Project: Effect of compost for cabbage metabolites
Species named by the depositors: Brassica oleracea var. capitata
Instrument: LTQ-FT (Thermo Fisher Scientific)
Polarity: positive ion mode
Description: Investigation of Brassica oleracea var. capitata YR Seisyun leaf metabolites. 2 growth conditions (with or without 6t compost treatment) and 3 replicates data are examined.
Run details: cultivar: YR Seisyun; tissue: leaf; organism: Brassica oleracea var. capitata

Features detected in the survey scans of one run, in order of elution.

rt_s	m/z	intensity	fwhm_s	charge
1400	1162.303	5.7e4	10	-
1401	408.070	1.0e5	8	1
1404	391.045	4.5e5	12	1
1404	391.041	9.8e4	12	-
1404	336.107	9.4e4	12	-
1404	520.102	8.8e4	8	-
1404	353.134	7.9e4	12	-
1404	391.035	6.8e4	12	-
1406	999.317	6.2e4	12	1
1419	501.160	4.0e5	8	1
1419	742.255	2.5e5	10	1
1431	266.232	4.8e4	72	-
1433	235.180	3.3e5	29	-
1433	469.353	5.6e4	41	-
1444	405.060	7.4e4	8	-
1448	236.184	8.2e4	15	-
1453	235.180	3.5e5	18	-
1453	457.206	7.1e4	10	-
1462	235.180	3.1e5	7	1
1469	235.180	3.1e5	11	-
1469	501.093	2.9e5	9	1
1473	469.353	6.3e4	11	-
1498	526.142	9.1e4	8	-
1501	608.136	5.3e4	12	1
1511	235.180	3.4e5	39	1
1511	379.038	6.9e4	132	-
1513	737.228	1.3e6	10	1
1513	978.322	3.1e5	12	1
1513	737.194	1.8e5	10	1
1525	236.184	7.8e4	23	-
1525	619.276	7.3e4	10	1
1534	707.217	5.4e5	10	1
1534	948.313	1.5e5	10	1
1534	707.186	6.9e4	10	1
1536	737.228	8.7e4	17	1
1544	810.916	2.1e5	1915	-
1547	377.041	9.6e4	419	-
1559	533.065	2.2e5	8	1
1569	235.180	3.6e5	61	1
1574	469.353	6.1e4	119	-
